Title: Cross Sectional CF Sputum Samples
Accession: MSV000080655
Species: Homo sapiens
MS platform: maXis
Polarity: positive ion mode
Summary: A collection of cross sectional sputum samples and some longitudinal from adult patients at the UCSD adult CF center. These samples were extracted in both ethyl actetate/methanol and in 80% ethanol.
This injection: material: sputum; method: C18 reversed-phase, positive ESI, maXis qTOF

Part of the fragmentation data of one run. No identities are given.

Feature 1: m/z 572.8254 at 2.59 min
DOMINANT [over 30%]:
172.1072 204.1364 273.1564 462.1024 564.3160 572.8248
INTERMEDIATE [10 to 30%]:
84.0807 129.1002 136.0622 182.0257 244.0935 348.0707 369.2162 393.0732 401.1743 413.2524 444.0945 500.7669 546.2980 551.3257 551.8204 564.8067

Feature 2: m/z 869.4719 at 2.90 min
DOMINANT [over 30%]:
869.4685
INTERMEDIATE [10 to 30%]:
302.1331 317.1768 341.1707 351.1929 639.3882
MINOR [up to 10%]:
183.1488 289.1181 297.1501 325.1889 326.1844 357.1428 358.2086 484.1976 543.2811 583.3912 601.2576 722.2981 734.3581 768.4182 790.5064 825.4360

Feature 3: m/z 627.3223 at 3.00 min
DOMINANT [over 30%]:
561.2894 627.3198
INTERMEDIATE [10 to 30%]:
86.0996 129.1025 185.0904 231.0965 369.1742 397.1793 461.2014 466.2039 483.2224 497.2378 503.2789 559.2903 562.2910 608.2629 625.2732
MINOR [up to 10%]:
357.1675 369.1352 465.2016 624.3535 625.3347

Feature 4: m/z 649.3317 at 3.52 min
DOMINANT [over 30%]:
188.0659 203.0699 205.0956 211.1445 229.1537 260.2026 501.2072 606.2155 647.3354 649.3224
INTERMEDIATE [10 to 30%]:
129.1021 187.1516 197.1312 211.1069 253.1168 274.0947 415.2286 464.2124 474.2551 594.3124 605.3256 646.3474

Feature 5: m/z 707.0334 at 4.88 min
DOMINANT [over 30%]:
229.1556
INTERMEDIATE [10 to 30%]:
104.0556 105.0618 110.0702 121.0895 127.0901 171.0944 175.0064 198.0927 201.2077 230.1555 243.1319 245.1259 246.0912 337.1085 345.1583 345.2082 387.7044 388.1978 419.2675 486.7036 521.0944

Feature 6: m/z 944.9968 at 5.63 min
DOMINANT [over 30%]:
86.0942 173.0816 200.0844 201.0838 210.0297 233.0715 244.0908 258.1038 290.1303 420.4898 524.7860 552.6660 605.9035 659.2643 662.0643 700.6876 735.8905 744.3921 766.3989 886.0104 942.3763 944.9943

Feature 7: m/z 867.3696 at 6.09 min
DOMINANT [over 30%]:
453.1667
INTERMEDIATE [10 to 30%]:
86.0978 277.1476 454.1687 455.1772
MINOR [up to 10%]:
101.0781 102.0557 120.0025 135.0038 173.0918 183.1512 237.1250 294.1289 300.9731 432.9766 437.1920 447.0537 500.9761 559.8666 582.8973 632.9891 758.2254

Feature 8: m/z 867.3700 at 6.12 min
DOMINANT [over 30%]:
453.1649 454.1673
INTERMEDIATE [10 to 30%]:
453.2219 455.1637
MINOR [up to 10%]:
101.9994 129.1035 198.1288 243.1501 297.1433 313.1784 337.0460 360.8302 428.4876 453.0460 454.0578 456.1695 477.5108 490.2793 648.7751 670.4110 698.4777 788.2110

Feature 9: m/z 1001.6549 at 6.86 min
DOMINANT [over 30%]:
184.0739 522.3554
INTERMEDIATE [10 to 30%]:
339.2931 480.3057 518.3214 523.3600 524.2694 544.3339
MINOR [up to 10%]:
104.1008 327.1382 337.1047 464.1015 486.2547 496.3330 501.2254 502.2902 519.3248 520.3397 524.3599 545.3431 641.2707 998.5873

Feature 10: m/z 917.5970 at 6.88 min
DOMINANT [over 30%]:
438.2971 480.3078
INTERMEDIATE [10 to 30%]:
339.2873 340.2912 439.2971 462.2950 481.3108 482.2599 482.3193 544.3282
MINOR [up to 10%]:
56.0780 104.1064 167.9832 199.1013 418.2547 419.2486 439.3872 441.3061 462.3397 655.1616 752.2551 793.5401

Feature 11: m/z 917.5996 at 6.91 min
DOMINANT [over 30%]:
104.1075 480.3064 482.3615 544.3349
INTERMEDIATE [10 to 30%]:
115.0848 339.2873 381.2577 421.2565 438.3015 439.3145 462.3564 481.3065 485.2615 504.3373 504.3669 520.0607 522.3558 543.2106 545.3377 587.2159 860.9302
MINOR [up to 10%]:
380.2879

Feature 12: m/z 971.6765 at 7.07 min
DOMINANT [over 30%]:
508.3740
INTERMEDIATE [10 to 30%]:
146.9852 464.3066 502.3171 504.3318 506.3645 508.2708 509.3803 530.3585
MINOR [up to 10%]:
104.1088 203.0506 291.1131 326.1656 393.3183 453.6904 465.3130 471.2890 486.9409 502.2503 506.3355 507.0867 934.0043

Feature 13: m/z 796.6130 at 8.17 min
DOMINANT [over 30%]:
184.0728
INTERMEDIATE [10 to 30%]:
146.9850 195.0031 606.5702 728.5195 735.5334 794.6030
MINOR [up to 10%]:
72.9027 104.1083 105.0720 111.1188 123.1144 129.1014 162.0513 185.0746 233.0227 304.9731 459.2451 497.2236 589.5598 606.5526 625.5194

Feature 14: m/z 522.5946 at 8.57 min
DOMINANT [over 30%]:
522.5948
INTERMEDIATE [10 to 30%]:
135.0060 348.3571
MINOR [up to 10%]:
71.9030 136.0288 162.9990 184.0708 185.0121 247.2028 270.3099 270.3361 295.0909 331.2213 339.2943 349.2043 350.3719 366.3911 367.3772 375.2258 432.8896 503.2253 520.2410

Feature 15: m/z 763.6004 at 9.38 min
DOMINANT [over 30%]:
184.0740
INTERMEDIATE [10 to 30%]:
185.0769 579.5328
MINOR [up to 10%]:
83.0876 86.0979 153.8675 157.0375 164.0102 184.0081 186.0799 196.8722 310.8617 376.9114 387.0202 452.2944 577.5165 578.5138 636.8522 709.4999 756.5364 760.5908 763.5923

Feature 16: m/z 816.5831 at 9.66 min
DOMINANT [over 30%]:
184.0734
INTERMEDIATE [10 to 30%]:
185.0736 757.5060 758.5229
MINOR [up to 10%]:
86.0989 146.9804 164.9953 195.7999 203.1244 207.9976 274.0889 312.7925 483.2503 573.4821 605.5543 606.5436 627.5343 630.5492 631.5475 759.5359 776.4094 813.5407

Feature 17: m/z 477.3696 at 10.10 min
DOMINANT [over 30%]:
82.9491 88.0754 114.9441 116.1043 168.0375 195.0106 202.8892 204.0574 216.9184 242.8471 244.0319 249.0069 256.2648 257.2679 258.8262 266.1920 270.3171 284.0777 288.9904 345.1901 407.2339 443.3090

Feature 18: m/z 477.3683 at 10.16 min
DOMINANT [over 30%]:
118.0811 134.0195 148.0741 151.0717 176.8126 182.0502 184.8840 191.0117 205.1009 216.9218 233.0807 251.1414 256.2668 262.1758 272.9446 284.2903 292.0263 307.1088 340.3981 401.3304 443.3053 475.3208

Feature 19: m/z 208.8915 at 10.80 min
DOMINANT [over 30%]:
150.0661
INTERMEDIATE [10 to 30%]:
50.9350 94.0693 107.0600 123.0862 124.0887 140.0697 140.8991 148.0850 151.0755 166.1002
MINOR [up to 10%]:
99.9463 135.1080 136.1011 149.0816 166.1386 168.0659 170.0742 190.0870 191.0914

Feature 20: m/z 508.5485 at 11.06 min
DOMINANT [over 30%]:
58.9390 162.9968 238.9717 256.2597 325.0177 346.9059 441.2521 492.5146 502.4151 508.5415
INTERMEDIATE [10 to 30%]:
145.0227 156.9826 162.0515 176.0679 180.9013 255.9240 320.2118 337.0942 365.1220 372.0948 397.3380 506.5784

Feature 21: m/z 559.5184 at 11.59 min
DOMINANT [over 30%]:
559.5163
INTERMEDIATE [10 to 30%]:
140.9065 158.9650 162.9954 174.0459 176.0737 184.8885 184.9838 208.8824 216.9189 218.9296 220.9544 226.9554 229.0624 254.0629 275.0447 296.8468 321.9225 353.9025 355.2089 370.8163 372.7826

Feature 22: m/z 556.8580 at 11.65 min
DOMINANT [over 30%]:
158.9666 162.9615 216.9244 226.9508 227.9501 230.0424 269.9938 332.9612
INTERMEDIATE [10 to 30%]:
135.0074 158.9942 206.8900 239.1718 254.0451 282.3216 283.1572 298.0393 301.2809 352.7958 375.1962 420.8913 428.2957 430.8501

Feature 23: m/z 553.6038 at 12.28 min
DOMINANT [over 30%]:
508.5460 509.5480 550.6356
INTERMEDIATE [10 to 30%]:
80.9492 86.0613 135.0020 137.1051 168.8958 173.9855 191.0177 216.9238 223.9524 236.1688 248.1613 253.9251 282.3162 298.3419 335.0070 374.9850 494.5761 532.7549 551.6367

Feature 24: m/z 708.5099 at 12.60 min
DOMINANT [over 30%]:
495.2647 551.3301 607.3885 608.3977 663.4517
INTERMEDIATE [10 to 30%]:
184.0742 201.1149 216.9199 228.2351 243.9368 276.8834 314.0452 396.1937 439.2043 496.2610 552.3322 553.3298 664.4581 665.4667
MINOR [up to 10%]:
495.3225 552.2643 609.3929

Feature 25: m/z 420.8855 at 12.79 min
DOMINANT [over 30%]:
216.9228
INTERMEDIATE [10 to 30%]:
80.9462 90.0470 90.9783 90.9945 137.0557 155.9630 158.9655 160.0358 177.1075 190.0374 195.1215 218.9150 225.1044 226.9516 283.8295 354.2603 357.1359 377.2043 378.2397 418.3115 419.3286

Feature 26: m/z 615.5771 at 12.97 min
DOMINANT [over 30%]:
216.9231 615.5745
INTERMEDIATE [10 to 30%]:
98.9354 101.0623 110.0716 148.0162 176.0892 208.1356 226.9523 233.0302 249.7793 253.9753 258.8295 260.9799 262.9425 275.9152 287.9642 296.9969 299.1969 344.8611 360.7482 560.5266

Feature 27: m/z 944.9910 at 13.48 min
DOMINANT [over 30%]:
219.0582 220.9423 258.1259 311.2119 337.2727 359.1635 368.9796 415.1947 431.9723 473.1643 523.7750 578.7391 636.1692 697.8377 710.6462 802.5979 806.5676 842.4752 847.2769 859.3494 883.5142 944.9959

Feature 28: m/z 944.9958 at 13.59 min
DOMINANT [over 30%]:
120.0810 122.0615 170.0766 201.1288 231.0908 231.1362 242.1472 243.1505 267.1558 398.8448 591.7670 781.4015 783.5646 789.6584 812.5634 817.7395 832.6952 839.9099 882.5990 916.1915 929.4344 944.9920
